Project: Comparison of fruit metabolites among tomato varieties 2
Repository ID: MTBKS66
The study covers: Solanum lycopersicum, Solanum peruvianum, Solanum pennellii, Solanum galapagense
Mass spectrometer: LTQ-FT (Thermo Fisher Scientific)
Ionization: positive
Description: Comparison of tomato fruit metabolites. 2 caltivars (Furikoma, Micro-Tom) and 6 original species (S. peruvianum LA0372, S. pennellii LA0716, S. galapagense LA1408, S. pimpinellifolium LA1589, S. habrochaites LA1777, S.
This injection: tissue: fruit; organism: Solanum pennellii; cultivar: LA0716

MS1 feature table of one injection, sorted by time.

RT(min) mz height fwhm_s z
30.44 653.316 3.6e4 39 -
30.44 239.212 1.5e4 30 -
30.47 382.029 1.6e4 33 -
30.54 642.357 1.3e4 33 -
30.54 540.938 1.2e4 34 3
30.57 379.038 7.6e4 27 -
30.57 610.273 3.5e4 458 -
30.60 676.391 1.8e4 29 -
30.67 623.343 6.6e4 33 1
30.67 810.935 1.6e4 118 -
30.70 308.001 1.7e4 141 -
30.70 382.029 1.6e4 52 -
30.70 623.331 1.3e4 23 -
30.72 609.270 9.7e4 458 -
30.72 381.036 2.3e4 19 -
30.75 464.421 3.3e4 8 -
30.75 655.369 1.2e4 22 -
30.75 657.348 1.1e4 17 -
30.78 641.353 3.4e4 33 -
30.80 230.248 1.1e5 7 -
30.80 235.182 4.6e4 7 -
30.80 540.939 1.2e4 16 -
30.83 380.032 1.7e5 48 -
30.83 343.295 6.7e4 11 -
30.83 810.377 1.6e4 32 -
30.93 142.098 6.2e4 10 -
30.93 266.233 3.8e4 90 -
31.00 545.944 1.2e4 39 -
31.03 142.097 6.3e4 10 -
31.03 378.039 4.1e4 37 -
31.03 239.212 1.8e4 35 -
31.03 539.608 1.3e4 16 -
31.03 269.811 1.3e4 18 -
31.07 715.554 1.4e4 39 -
31.07 470.357 1.3e4 35 -
31.10 810.397 3.3e4 18 -
31.10 309.998 2.1e4 112 -
31.13 331.080 7.4e4 8 -
31.13 539.623 1.3e4 39 -
31.13 1120.728 1.2e4 67 -
31.16 379.040 6.8e4 15 1
31.19 332.084 2.9e4 9 -
31.19 783.553 1.2e4 28 -
31.23 249.206 3.7e4 8 -
31.23 198.185 1.8e4 31 -
31.26 224.186 1.5e4 50 -
31.26 207.159 1.4e4 37 -
31.29 377.041 8.1e4 89 1
31.29 769.400 4.9e4 29 1
31.32 787.411 2.3e4 26 1
31.35 142.098 5.9e4 38 -
31.39 810.900 3.4e4 48 -
31.39 810.378 1.6e4 28 -
31.42 811.919 3.4e4 176 -
31.45 380.032 1.6e5 65 1
31.48 653.353 1.8e4 18 -
31.59 540.947 7.7e4 412 -
31.62 236.184 6.6e4 8 -
31.62 625.322 1.4e4 30 -
31.65 378.039 4.0e4 13 -
31.65 541.281 3.0e4 42 -
31.72 611.287 3.3e4 457 -
31.72 359.751 1.3e4 22 -
31.72 539.613 1.2e4 18 -
31.76 236.184 6.4e4 8 -
31.79 377.043 6.6e4 10 -
31.79 782.553 1.8e4 80 -
31.83 198.185 1.5e4 35 -
31.83 224.186 1.2e4 10 -
31.86 239.212 1.6e4 63 -
31.89 811.401 1.2e4 21 -
31.93 540.612 9.3e4 324 -
31.96 378.039 4.0e4 17 -
31.96 541.282 3.1e4 54 -
32.02 352.251 1.2e5 11 -
32.02 142.098 5.7e4 26 -
32.02 1140.656 1.9e4 113 -
32.02 541.275 1.2e4 17 3
32.06 266.233 3.3e4 19 -
32.09 540.604 1.5e4 54 -
32.09 715.555 1.3e4 54 -
32.09 224.186 1.3e4 11 -
32.12 413.178 2.5e4 7 -
32.12 373.183 2.3e4 13 -
32.12 408.219 2.2e4 13 -
32.12 143.118 1.4e4 74 -
32.12 436.254 1.4e4 9 -
32.15 408.223 1.5e5 11 -
32.15 391.196 7.0e4 11 -
32.15 429.152 4.7e4 7 -
32.15 999.471 3.5e4 13 1
32.15 819.341 2.3e4 7 -
32.15 803.368 1.6e4 7 -
32.15 303.144 1.2e4 15 -
32.18 313.237 2.1e4 13 -
32.21 224.186 1.5e4 11 -
32.24 714.552 2.8e4 192 -
32.27 379.039 8.0e4 53 -
32.27 1118.722 4.1e4 379 -
32.30 242.284 6.5e4 8 -
32.40 380.032 1.6e5 40 1
32.40 1123.678 3.0e4 175 1
32.40 224.186 1.3e4 20 -
32.43 236.184 7.8e4 29 -
32.43 1101.695 5.0e4 458 -
32.43 469.354 4.1e4 284 1
32.43 266.233 3.3e4 33 -
32.43 249.206 2.9e4 54 -
32.43 1119.726 2.8e4 120 -
32.43 545.944 1.5e4 52 3
32.46 810.398 3.7e4 72 -
32.46 391.196 2.4e4 12 -
32.46 309.998 2.3e4 22 -
32.46 493.207 1.5e4 23 -
32.50 810.378 1.5e4 52 -
32.53 540.938 1.3e4 64 -
32.56 380.033 1.3e5 10 -
32.56 1139.652 2.4e4 116 -
32.60 142.098 4.6e4 12 -
32.60 539.616 1.7e4 28 -
32.63 810.900 3.0e4 35 -
32.66 235.182 4.3e4 29 -
32.66 308.001 1.7e4 35 -
32.66 640.341 1.5e4 12 -
32.70 142.098 5.1e4 8 -
32.70 674.377 2.3e4 38 -
32.73 408.219 4.4e4 20 -
32.73 625.374 2.4e4 16 -
32.73 819.323 2.1e4 12 -
32.73 1006.519 1.7e4 19 -
32.76 781.371 5.4e4 10 -
32.76 276.616 4.5e4 16 -
32.76 799.385 3.7e4 8 -
32.76 430.683 3.5e4 8 -
32.76 1188.627 3.3e4 8 -
32.76 766.236 2.9e4 14 -
32.76 605.269 2.9e4 10 -
32.76 670.679 2.3e4 21 3
32.76 461.253 1.3e4 10 -
32.79 826.451 1.2e5 14 1
32.79 812.437 1.2e5 10 1
32.79 745.371 6.9e4 10 -
32.79 800.370 6.0e4 10 2
32.79 429.154 4.0e4 16 -
32.79 285.134 3.5e4 10 -
32.79 768.231 2.0e4 16 -
32.79 1495.756 1.9e4 12 -
32.79 999.441 1.2e4 19 -
32.83 999.483 1.1e5 16 1
32.83 799.438 4.0e4 14 -
32.83 808.355 2.6e4 10 -
32.83 436.256 2.5e4 12 -
32.83 801.081 2.1e4 10 -
32.83 373.193 2.0e4 14 -
32.83 798.467 1.9e4 8 -
32.86 810.427 1.4e5 14 -
32.86 303.142 2.2e4 16 -
32.86 413.181 1.6e4 12 -
32.86 284.602 1.5e4 12 -
32.89 236.184 7.0e4 26 -
32.89 228.196 6.9e4 8 -
32.89 142.098 4.8e4 21 -
32.89 1005.521 3.8e4 10 2
32.89 266.233 2.5e4 14 -
32.96 228.196 9.4e4 11 -
32.96 621.329 3.2e4 24 1
32.96 382.029 1.5e4 15 -
32.99 228.196 1.0e5 5 -
32.99 818.915 1.4e4 31 -
33.02 639.339 4.5e4 18 1
33.02 730.540 2.1e4 108 -
33.02 715.556 1.4e4 29 -
33.02 780.537 1.4e4 79 -
33.05 1102.703 3.7e4 34 -
33.05 308.001 2.1e4 61 -
33.05 1120.732 1.3e4 29 -
33.08 380.033 1.7e5 33 -
33.08 609.270 1.0e5 32 -
33.08 811.420 1.0e5 32 -
33.08 469.354 4.4e4 30 1
33.08 811.921 2.9e4 30 -
33.08 342.300 2.0e4 7 -
33.08 1140.658 1.8e4 23 -
33.11 540.613 9.0e4 29 3
33.11 380.028 2.8e4 36 -
33.11 309.998 2.0e4 27 -
33.11 818.414 1.5e4 19 -
33.13 235.179 5.1e4 17 -
33.16 331.081 1.3e5 10 1
33.16 236.184 7.6e4 25 -
33.16 142.098 4.7e4 11 -
33.16 378.039 4.1e4 32 -
33.19 1101.699 5.0e4 34 -
33.19 382.029 1.6e4 9 -
33.22 810.398 2.9e4 32 -
33.22 1030.518 2.5e4 18 1
33.22 772.586 1.1e4 12 -
33.25 780.556 9.1e4 34 -
33.25 142.097 4.8e4 7 -
33.25 1118.726 4.0e4 30 1
33.25 1123.680 3.5e4 29 -
33.25 540.938 1.7e4 18 -
33.25 224.186 1.4e4 14 -
33.28 374.188 3.5e4 11 -
33.28 731.542 1.5e4 9 -
33.28 198.185 1.5e4 25 -
33.31 382.029 1.6e4 7 -
33.34 1139.656 2.3e4 34 -
33.37 374.190 9.0e4 7 -
33.37 373.182 8.0e4 9 -
33.37 999.475 6.5e4 9 -
33.37 276.616 3.7e4 15 -
33.37 249.206 3.4e4 21 -
33.37 408.218 3.2e4 21 -
33.37 429.152 2.8e4 11 -
33.37 1005.512 2.7e4 11 2
33.37 413.179 1.8e4 11 -
33.37 430.684 1.6e4 13 -
33.40 803.370 1.8e5 9 1
33.40 819.344 1.7e5 7 1
33.40 800.421 9.9e4 9 1
33.40 783.392 6.9e4 15 -
33.40 142.098 4.6e4 16 -
33.40 266.233 4.1e4 36 -
33.40 812.431 3.8e4 9 -
33.40 800.864 2.4e4 15 -
33.43 303.145 1.1e5 11 -
33.43 798.382 6.5e4 7 1
33.43 302.306 3.2e4 5 -
33.43 285.134 2.2e4 7 -
33.43 800.750 1.5e4 11 -
33.46 810.932 8.3e4 17 -
33.46 780.569 6.4e4 9 -
33.46 781.421 4.5e4 11 1
33.46 782.366 4.2e4 15 -
33.46 413.182 3.0e4 9 -
33.46 1006.030 2.7e4 13 -
33.46 609.300 1.8e4 79 1
33.46 613.259 1.7e4 9 -
33.49 303.146 1.4e5 9 1
33.49 800.373 8.5e4 9 1
33.49 812.441 7.8e4 8 1
33.49 999.491 6.9e4 13 1
33.49 808.359 5.7e4 9 1
33.49 605.272 5.4e4 9 2
33.49 995.975 3.6e4 9 -
33.49 808.861 2.7e4 9 2
33.49 745.376 2.5e4 8 -
33.49 436.257 2.2e4 11 -
33.49 799.448 2.2e4 9 -
33.49 792.380 2.1e4 8 -
33.49 438.673 1.9e4 8 -
33.49 451.200 1.4e4 11 -
33.52 798.399 1.2e5 13 1
33.52 142.098 3.5e4 13 -
33.52 819.322 1.8e4 17 -
33.52 798.348 1.7e4 15 -
33.52 408.232 1.2e4 9 -
33.55 826.447 7.1e4 17 -
33.55 1005.514 4.2e4 12 -
33.55 429.154 3.4e4 11 -
33.59 266.233 8.4e4 10 -
33.59 373.182 6.9e4 10 -
33.62 266.232 1.1e5 8 -
33.62 224.186 1.5e4 40 -
33.65 1030.518 2.5e4 21 1
33.65 294.264 1.7e4 11 -
33.68 249.206 8.3e4 23 -
33.71 380.033 1.6e5 72 -
33.71 382.029 1.8e4 13 -
33.71 810.380 1.6e4 34 -
33.71 810.435 1.4e4 54 -
33.71 280.248 1.2e4 8 -
33.74 266.233 1.1e5 6 -
33.74 379.039 8.7e4 65 -
33.74 677.375 6.4e4 9 1
33.74 142.098 4.2e4 15 -
33.74 1118.725 4.1e4 27 -
33.74 469.354 3.6e4 58 1
33.78 541.282 3.5e4 24 -
33.78 1140.657 2.3e4 65 -
33.78 714.552 1.9e4 44 1
33.81 610.274 3.6e4 63 -
33.84 540.604 1.9e4 26 3
33.87 540.947 8.2e4 51 -
33.87 1119.729 2.6e4 26 1
33.87 309.998 2.1e4 29 -
33.90 381.036 2.5e4 44 -
33.93 198.185 1.2e4 31 -
33.96 377.042 8.0e4 49 -
33.96 258.279 7.9e4 9 -
33.96 1102.701 3.7e4 61 1
33.96 811.920 3.2e4 26 -
33.99 422.234 1.5e4 14 -
34.02 422.239 7.8e4 12 -
34.02 250.210 4.4e4 9 -
34.02 388.183 2.8e4 8 -
34.02 249.209 2.5e4 10 -
34.02 387.197 2.4e4 10 -
34.02 303.144 2.4e4 9 -
34.02 1013.489 2.2e4 8 1
34.02 443.168 1.7e4 7 -
34.04 1097.560 3.2e4 8 1
34.04 266.229 2.8e4 15 -
34.04 1013.023 1.4e4 9 -
34.07 995.458 6.3e4 14 1
34.07 294.264 5.6e4 12 -
34.07 280.248 3.9e4 10 -
34.07 808.414 3.8e4 9 -
34.07 285.133 2.9e4 7 -
34.07 404.203 2.2e4 9 -
34.07 829.342 2.2e4 10 -
34.07 425.136 1.8e4 12 -
34.07 652.407 1.6e4 7 -
34.07 764.192 1.3e4 9 -
34.07 272.192 1.3e4 12 -
34.07 143.118 1.1e4 32 -
34.10 404.207 1.2e5 12 -
34.10 790.381 9.6e4 10 1
34.10 762.213 8.4e4 14 1
34.10 387.176 5.2e4 10 -
34.10 249.204 4.4e4 17 -
34.10 811.311 3.6e4 10 -
34.13 287.162 3.3e4 14 -
34.13 336.275 1.4e4 14 -
34.16 271.188 9.4e4 18 -
34.16 378.039 4.0e4 22 -
34.16 373.186 2.7e4 18 -
34.16 381.036 2.7e4 55 -
34.16 766.207 2.1e4 12 -
34.16 818.914 1.3e4 32 -
34.19 782.586 1.6e4 27 -
34.19 611.343 1.4e4 28 -
34.27 540.613 1.0e5 63 -
34.27 236.184 6.7e4 15 -
34.27 142.098 4.3e4 28 -
34.27 267.237 3.2e4 5 -
34.27 818.413 1.6e4 13 -
34.27 780.538 1.6e4 49 1
34.30 811.419 1.0e5 59 -
34.30 1013.488 1.8e4 7 -
34.35 541.282 2.9e4 18 -
34.38 253.082 1.3e5 8 -
34.38 1139.654 3.8e4 28 -
34.38 810.900 3.7e4 61 -
34.43 294.112 1.2e5 7 -
34.43 1101.698 5.2e4 66 -
34.43 610.212 1.7e4 18 -
34.46 254.085 2.5e4 13 -
34.46 254.093 1.8e4 12 -
34.49 861.359 8.1e4 13 1
34.49 506.162 7.9e4 10 -
34.49 505.177 3.2e4 12 -
34.54 345.097 8.7e4 12 -
34.54 1123.680 4.5e4 63 1
34.57 780.555 1.2e5 66 -
34.57 303.143 6.5e4 14 -
34.57 1012.518 2.6e4 11 -
34.60 266.233 6.5e4 9 -
34.60 443.170 4.8e4 25 -
34.63 828.397 4.9e4 19 -
34.63 423.243 4.5e4 9 -
34.66 444.702 5.4e4 11 -
34.66 450.273 2.8e4 19 -
34.66 847.343 2.4e4 9 -
34.66 809.452 2.4e4 8 -
34.66 634.281 2.3e4 13 -
34.66 1186.795 2.0e4 25 -
34.66 452.688 1.8e4 17 -
34.66 826.372 1.7e4 21 -
34.66 422.249 1.7e4 17 -
34.66 831.373 1.5e4 11 -
34.69 387.198 1.7e5 13 1
34.69 840.469 1.2e5 19 1
34.69 854.482 1.2e5 13 -
34.69 1013.501 1.1e5 21 1
34.69 773.406 9.7e4 6 -
34.69 1030.512 6.5e4 8 2
34.69 827.471 6.0e4 11 -
34.69 626.294 5.0e4 11 2
34.69 809.398 4.4e4 10 -
34.69 142.098 4.1e4 13 -
34.69 780.251 3.8e4 21 -
34.69 1230.665 3.4e4 13 -
34.69 836.387 3.1e4 8 2
34.69 1235.614 2.8e4 21 -
34.69 299.150 2.5e4 11 -
34.69 1038.995 2.4e4 8 -
34.69 879.482 2.3e4 12 -
34.69 1251.603 2.0e4 11 -
34.69 809.376 1.8e4 13 -
34.73 476.280 3.3e4 8 -
34.73 309.999 1.4e4 15 -
34.76 283.624 4.4e4 15 -
34.79 266.233 5.3e4 8 -
34.79 235.183 2.9e4 12 -
34.82 1124.690 1.9e4 39 -
34.85 283.624 4.9e4 10 -
34.85 675.688 2.4e4 27 -
34.88 317.161 3.7e4 13 -
